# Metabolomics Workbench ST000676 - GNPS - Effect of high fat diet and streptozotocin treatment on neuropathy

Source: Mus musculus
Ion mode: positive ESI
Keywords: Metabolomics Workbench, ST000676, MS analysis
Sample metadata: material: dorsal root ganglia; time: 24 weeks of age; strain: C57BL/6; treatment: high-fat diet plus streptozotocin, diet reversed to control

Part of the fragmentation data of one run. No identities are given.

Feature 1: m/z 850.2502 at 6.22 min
peaks <- data.frame(mass = c(266.9945, 281.0513, 341.0168, 355.0698, 371.1009, 429.0881, 445.1179, 503.1022, 577.1396, 763.4604, 763.5014, 815.2080, 815.2516, 850.2493),
  ab = c(3, 9, 8, 29, 20, 11, 13, 6, 5, 8, 3, 12, 3, 100))

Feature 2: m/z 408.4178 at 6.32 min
peaks <- data.frame(mass = c(149.0231, 167.0338, 279.1628, 326.3409, 391.2837, 408.4217),
  ab = c(100, 16, 9, 15, 63, 46))

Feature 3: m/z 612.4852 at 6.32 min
peaks <- data.frame(mass = c(167.0336, 223.0962, 225.1132, 251.0901, 269.1021, 287.1150, 477.3934, 499.2437, 500.2423, 521.3788, 521.4054, 539.3931, 556.3110, 612.4860),
  ab = c(2, 11, 7, 21, 31, 4, 18, 2, 11, 7, 2, 47, 4, 100))

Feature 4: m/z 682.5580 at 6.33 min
peaks <- data.frame(mass = c(88.1125, 441.2023, 495.2641, 496.2624, 553.3349, 609.3890, 609.4288, 647.5439, 665.4622, 682.5579),
  ab = c(12, 2, 2, 4, 10, 7, 2, 2, 40, 100))

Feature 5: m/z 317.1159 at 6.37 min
peaks <- data.frame(mass = c(59.0623, 88.1131, 98.9734, 128.9512, 151.0508, 256.9629, 257.2526, 275.1542, 281.2487, 282.2043, 282.2568, 298.8882, 300.2570, 317.1151),
  ab = c(3, 3, 2, 2, 2, 16, 3, 2, 2, 3, 4, 4, 3, 100))

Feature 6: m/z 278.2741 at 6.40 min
peaks <- data.frame(mass = c(98.9753, 121.0267, 149.0238, 158.0128, 205.0855, 218.0698),
  ab = c(10, 4, 100, 16, 24, 5))

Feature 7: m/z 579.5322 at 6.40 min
peaks <- data.frame(mass = c(301.1417, 579.5360),
  ab = c(100, 28))

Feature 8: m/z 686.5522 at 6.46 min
peaks <- data.frame(mass = c(149.0222, 167.0341, 205.0851, 261.1495, 279.1605, 391.2856, 408.3134, 413.2899, 427.3079, 441.3162, 523.4716, 537.4877, 686.5546),
  ab = c(39, 10, 8, 4, 39, 100, 6, 17, 6, 16, 66, 11, 94))

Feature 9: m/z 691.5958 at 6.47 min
peaks <- data.frame(mass = c(301.1412, 413.2660, 691.5943),
  ab = c(32, 100, 30))

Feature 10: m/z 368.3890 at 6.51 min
peaks <- data.frame(mass = c(88.1125, 89.1161, 90.1196, 102.0912, 199.9629, 200.2358, 323.3099, 333.2727, 351.2403, 368.3870),
  ab = c(52, 23, 3, 4, 7, 3, 6, 4, 4, 100))

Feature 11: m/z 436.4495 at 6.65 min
peaks <- data.frame(mass = c(149.0234, 167.0339, 261.0427, 279.1602, 354.3724, 377.1262, 391.2852, 419.3185, 436.4509),
  ab = c(13, 2, 1, 2, 24, 4, 15, 3, 100))

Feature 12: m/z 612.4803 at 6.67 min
peaks <- data.frame(mass = c(139.0380, 183.1378, 195.1003, 223.0954, 279.1605, 465.3954, 500.2434, 533.4514, 539.3867, 549.4523, 556.3027, 567.4603, 595.4609, 612.4846),
  ab = c(7, 16, 12, 9, 9, 9, 4, 4, 3, 46, 6, 14, 11, 100))

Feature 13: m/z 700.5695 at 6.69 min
peaks <- data.frame(mass = c(185.0818, 311.2587, 313.2733, 337.2738, 339.2895, 388.2599, 390.2756, 427.3019, 434.2717, 441.3245, 455.3319, 537.4865, 559.5070, 682.5077),
  ab = c(4, 100, 22, 9, 7, 12, 57, 16, 8, 17, 6, 69, 42, 5))

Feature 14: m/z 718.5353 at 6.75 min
peaks <- data.frame(mass = c(577.5198, 603.5330, 718.5450),
  ab = c(89, 10, 100))

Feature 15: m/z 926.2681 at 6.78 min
peaks <- data.frame(mass = c(355.0630, 357.0696, 371.0935, 431.0892, 782.5467, 783.5390, 783.5776, 792.6530, 794.6741, 866.5541, 868.5804, 891.2335, 892.6316, 926.2673),
  ab = c(16, 20, 27, 19, 38, 19, 35, 18, 19, 31, 15, 74, 23, 100))

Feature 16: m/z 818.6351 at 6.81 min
peaks <- data.frame(mass = c(184.0720, 633.5742, 760.5828, 818.6314),
  ab = c(11, 7, 100, 41))

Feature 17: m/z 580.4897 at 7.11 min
peaks <- data.frame(mass = c(139.0383, 181.0489, 209.1175, 237.1119, 293.1734, 301.1407, 302.1435, 451.3409, 507.4043, 517.4606, 545.4586, 563.4659),
  ab = c(7, 24, 5, 7, 6, 100, 98, 42, 8, 6, 5, 34))

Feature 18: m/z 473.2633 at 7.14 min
peaks <- data.frame(mass = c(59.0631, 88.1119, 301.1475, 413.2726, 473.2662),
  ab = c(18, 3, 4, 47, 100))

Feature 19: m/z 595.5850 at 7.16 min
peaks <- data.frame(mass = c(59.0625, 281.2516, 281.2978, 299.3091, 313.2671, 317.1142, 413.2467, 537.5352, 577.5010, 577.5235, 577.5434, 578.4299, 578.5215, 595.5875),
  ab = c(15, 5, 2, 2, 2, 19, 3, 6, 5, 13, 9, 2, 3, 100))

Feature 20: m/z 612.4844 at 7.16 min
peaks <- data.frame(mass = c(59.0626, 167.0328, 185.0473, 281.2480, 313.2711, 437.3205, 487.0533, 499.2391, 521.3878, 556.2990, 577.5202, 594.5667, 595.5355, 612.4865),
  ab = c(13, 5, 12, 7, 11, 5, 5, 5, 6, 7, 34, 11, 17, 100))

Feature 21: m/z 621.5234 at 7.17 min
peaks <- data.frame(mass = c(59.0636, 177.1166, 236.1086, 252.1288, 309.0359, 526.2123, 556.2610, 586.3150, 591.3737, 604.4899, 621.5211),
  ab = c(11, 1, 1, 1, 2, 2, 3, 2, 1, 17, 100))

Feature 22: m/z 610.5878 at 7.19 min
peaks <- data.frame(mass = c(59.0634, 264.2670, 264.2831, 282.2766, 283.2617, 355.0642, 534.5157, 554.4248, 562.5401, 562.5545, 574.5549, 575.5040, 592.5662, 610.5874),
  ab = c(12, 6, 1, 1, 2, 1, 3, 1, 2, 1, 9, 2, 24, 100))

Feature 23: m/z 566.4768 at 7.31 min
peaks <- data.frame(mass = c(149.0940, 167.1031, 195.0998, 213.1142, 447.3857, 465.3937, 505.4423, 505.4847, 531.4598, 531.4894, 549.4260, 549.4528, 566.4746),
  ab = c(6, 7, 33, 6, 5, 100, 7, 7, 10, 4, 6, 43, 75))

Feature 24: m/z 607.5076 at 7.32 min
peaks <- data.frame(mass = c(59.0630, 320.1937, 329.1494, 355.2025, 413.2512, 491.3654, 495.2651, 534.3817, 534.4160, 551.3353, 590.4716, 607.5040),
  ab = c(14, 2, 1, 3, 1, 2, 5, 2, 1, 1, 2, 100))

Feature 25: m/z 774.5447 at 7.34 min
peaks <- data.frame(mass = c(594.5787, 612.5919, 774.5455),
  ab = c(64, 100, 24))

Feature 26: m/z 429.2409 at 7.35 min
peaks <- data.frame(mass = c(59.0616, 102.1232, 147.0392, 209.0864, 323.0971, 383.3307, 429.2383),
  ab = c(7, 1, 3, 3, 2, 13, 100))

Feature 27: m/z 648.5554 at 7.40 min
peaks <- data.frame(mass = c(88.1104, 167.1071, 185.1158, 194.1169, 213.1180, 294.2016, 437.3971, 464.4039, 465.3901, 546.4894, 564.5021, 631.4245, 646.4681, 648.5551),
  ab = c(1, 4, 3, 2, 2, 2, 12, 1, 1, 4, 7, 4, 2, 100))

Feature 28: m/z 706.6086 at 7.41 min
peaks <- data.frame(mass = c(59.0630, 184.0719, 413.2607, 591.4901, 591.5377, 629.5411, 647.5248, 648.5262, 648.5560, 671.4298, 689.3664, 689.4239, 689.6129, 706.6030),
  ab = c(3, 5, 3, 3, 3, 3, 2, 3, 17, 3, 3, 4, 4, 100))

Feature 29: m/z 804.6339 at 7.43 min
peaks <- data.frame(mass = c(413.2640, 414.2701, 605.5474, 689.6459, 751.4639, 766.5000, 804.6277),
  ab = c(23, 23, 1, 7, 1, 1, 100))

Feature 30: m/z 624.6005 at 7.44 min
peaks <- data.frame(mass = c(59.0632, 88.1110, 264.2740, 301.1366, 309.2305, 439.1892, 551.3362, 568.3094, 588.5605, 606.5469, 606.5848, 607.3884, 607.5410, 624.6018),
  ab = c(9, 3, 4, 7, 3, 3, 4, 6, 5, 3, 18, 9, 3, 100))

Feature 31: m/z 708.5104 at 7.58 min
peaks <- data.frame(mass = c(439.2010, 495.2649, 551.3281, 607.3905, 663.4537, 708.5117),
  ab = c(3, 14, 20, 29, 62, 100))

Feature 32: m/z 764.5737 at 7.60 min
peaks <- data.frame(mass = c(102.1282, 495.2660, 551.3259, 607.3911, 663.4525, 762.1380, 764.5720),
  ab = c(25, 3, 4, 6, 18, 2, 100))

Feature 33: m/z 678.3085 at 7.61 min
peaks <- data.frame(mass = c(133.0858, 291.2376, 335.2576, 563.5279, 661.4473),
  ab = c(10, 9, 15, 46, 100))

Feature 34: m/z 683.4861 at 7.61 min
peaks <- data.frame(mass = c(497.2706, 498.2733, 553.3350, 554.3391, 609.3952, 610.4012, 665.4611, 666.4638, 683.4814),
  ab = c(8, 8, 9, 11, 9, 20, 7, 100, 18))

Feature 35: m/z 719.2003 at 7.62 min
peaks <- data.frame(mass = c(441.2932, 603.5414, 604.5218),
  ab = c(81, 11, 100))

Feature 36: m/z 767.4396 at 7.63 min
peaks <- data.frame(mass = c(102.1283, 665.4645, 666.4656, 685.4367, 767.4467),
  ab = c(8, 4, 7, 100, 48))

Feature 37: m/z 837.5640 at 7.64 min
peaks <- data.frame(mass = c(175.1190, 652.5212, 654.6113, 685.4514, 760.3529, 774.5219, 778.6242, 837.5726),
  ab = c(92, 13, 8, 6, 6, 7, 5, 100))

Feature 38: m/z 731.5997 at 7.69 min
peaks <- data.frame(mass = c(307.2983, 308.3016, 339.2893, 340.2927, 392.2916, 393.2956, 462.2970, 463.3023, 589.5559, 590.5588, 713.5674),
  ab = c(4, 5, 100, 98, 55, 51, 5, 7, 4, 54, 8))

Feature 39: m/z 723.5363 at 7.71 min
peaks <- data.frame(mass = c(59.0624, 495.2667, 551.3276, 607.3884, 663.4540, 664.4597),
  ab = c(6, 11, 14, 27, 100, 5))

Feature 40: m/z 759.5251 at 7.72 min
peaks <- data.frame(mass = c(97.0771, 184.0699, 369.3290, 390.2747, 597.5985, 605.5798, 661.6365, 759.5269),
  ab = c(18, 3, 1, 1, 1, 1, 1, 100))

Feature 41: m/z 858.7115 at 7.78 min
peaks <- data.frame(mass = c(184.0739, 196.1420, 602.5941, 673.6144, 685.4338, 763.5270, 775.5495, 776.5624, 793.5392, 798.4568, 798.5212, 800.5601, 814.5148, 858.7074),
  ab = c(3, 3, 3, 10, 3, 4, 3, 2, 2, 2, 4, 2, 2, 100))

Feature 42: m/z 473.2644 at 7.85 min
peaks <- data.frame(mass = c(59.0627, 88.1181, 301.1513, 361.1922, 413.2675, 413.3073, 414.2660, 415.0650, 415.2864, 442.8291, 456.3379, 456.4148, 473.2615),
  ab = c(16, 2, 2, 6, 30, 12, 4, 2, 5, 3, 2, 3, 100))

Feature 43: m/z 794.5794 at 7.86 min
peaks <- data.frame(mass = c(132.1373, 264.2690, 265.2683, 266.2751, 614.6181, 616.6534, 794.5862),
  ab = c(39, 7, 6, 2, 9, 2, 100))

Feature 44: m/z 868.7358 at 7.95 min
peaks <- data.frame(mass = c(184.0709, 207.9971, 264.2683, 612.6266, 661.5996, 661.6292, 683.5604, 683.6006, 781.5754, 792.6614, 792.6938, 810.5921, 810.6894, 838.6627),
  ab = c(23, 64, 29, 29, 44, 30, 31, 90, 25, 100, 95, 30, 38, 41))

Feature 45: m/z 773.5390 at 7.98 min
peaks <- data.frame(mass = c(111.0919, 184.0744, 383.3460, 413.2535, 413.2712, 494.5830, 495.2586, 713.4235, 773.5404),
  ab = c(24, 1, 1, 3, 3, 2, 2, 4, 100))

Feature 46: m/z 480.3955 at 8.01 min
peaks <- data.frame(mass = c(88.1122, 89.1164, 90.0947, 167.9915, 210.1013, 297.0915, 339.2967, 372.9656, 420.1880, 462.2219, 462.2469, 462.4249, 463.4088, 480.3920),
  ab = c(74, 29, 4, 23, 7, 5, 5, 11, 4, 5, 14, 4, 5, 100))

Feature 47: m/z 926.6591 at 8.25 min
peaks <- data.frame(mass = c(448.3481, 508.3660, 568.3810, 628.4176, 848.6171, 866.6399, 926.6569),
  ab = c(11, 17, 1, 2, 1, 16, 100))

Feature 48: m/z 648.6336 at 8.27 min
peaks <- data.frame(mass = c(252.2638, 264.2693, 282.2811, 618.6149, 618.6605, 630.5248, 630.5626, 630.6241, 631.4346, 648.6316),
  ab = c(5, 30, 3, 6, 2, 2, 2, 29, 2, 100))

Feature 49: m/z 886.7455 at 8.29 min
peaks <- data.frame(mass = c(184.0732, 224.1801, 432.3494, 492.3533, 492.3728, 492.3899, 612.4207, 648.6376, 701.6263, 701.6564, 828.5760, 838.6833, 850.6367, 886.7324),
  ab = c(3, 2, 2, 4, 5, 7, 2, 2, 2, 4, 6, 2, 2, 100))

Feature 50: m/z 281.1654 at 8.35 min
peaks <- data.frame(mass = c(149.0228, 150.0260, 151.0277, 205.0857, 206.0897, 207.0911, 281.1648),
  ab = c(57, 78, 100, 4, 8, 19, 23))

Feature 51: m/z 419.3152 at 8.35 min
peaks <- data.frame(mass = c(57.0754, 71.0877, 85.1014, 127.1462, 149.0205, 155.1048, 167.0401, 275.1653, 293.1792, 301.1462, 384.3485, 402.3298, 402.3568, 419.3095),
  ab = c(2, 20, 5, 9, 56, 4, 12, 18, 12, 5, 3, 8, 2, 100))

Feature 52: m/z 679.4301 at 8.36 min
peaks <- data.frame(mass = c(399.1111, 455.1842, 511.2406, 567.2919, 567.3170, 623.3690, 662.4720),
  ab = c(6, 17, 100, 16, 27, 42, 8))

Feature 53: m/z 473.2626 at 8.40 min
peaks <- data.frame(mass = c(59.0624, 132.1395, 361.2040, 361.2214, 378.9207, 412.9805, 413.2526, 413.2672, 414.2722, 415.2797, 417.2393, 417.2602, 473.2652),
  ab = c(9, 2, 2, 1, 1, 3, 4, 27, 3, 2, 1, 2, 100))

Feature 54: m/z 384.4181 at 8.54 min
peaks <- data.frame(mass = c(59.0609, 88.1134, 102.1287, 254.2840, 272.2958, 288.9339, 301.1425, 302.1449, 338.3784, 366.3197, 367.2722, 367.3620, 384.4204),
  ab = c(2, 5, 2, 3, 5, 3, 6, 49, 14, 2, 6, 4, 100))

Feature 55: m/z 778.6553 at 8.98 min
peaks <- data.frame(mass = c(221.0480, 461.2932, 473.3282, 725.6104, 743.6225, 761.6315, 778.6581),
  ab = c(17, 6, 26, 10, 100, 14, 99))

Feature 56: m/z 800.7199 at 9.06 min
peaks <- data.frame(mass = c(102.1281, 149.0210, 264.2686, 392.2888, 393.2859, 602.5845, 685.6118, 718.6494, 740.4376, 740.4604, 740.9466, 782.6499, 783.5945, 800.7133),
  ab = c(13, 3, 2, 8, 3, 3, 7, 3, 2, 4, 2, 10, 5, 100))

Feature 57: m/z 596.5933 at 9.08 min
peaks <- data.frame(mass = c(207.1021, 225.1094, 283.2661, 291.1621, 309.1664, 311.2943, 312.3260, 317.1102, 318.1170, 340.3640, 533.4687, 561.4481, 579.4618, 596.5974),
  ab = c(2, 1, 1, 1, 1, 5, 7, 1, 1, 3, 1, 2, 3, 100))

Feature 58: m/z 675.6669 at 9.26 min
peaks <- data.frame(mass = c(360.3511, 640.6295, 675.6666),
  ab = c(14, 100, 14))

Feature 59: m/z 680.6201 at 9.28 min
peaks <- data.frame(mass = c(495.2645, 551.3278, 607.3907, 663.4549, 680.6222),
  ab = c(20, 21, 31, 100, 91))

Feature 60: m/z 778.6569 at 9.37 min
peaks <- data.frame(mass = c(221.0471, 461.2940, 473.3288, 725.6092, 743.6227, 761.6317, 778.6599),
  ab = c(18, 7, 28, 9, 98, 13, 100))
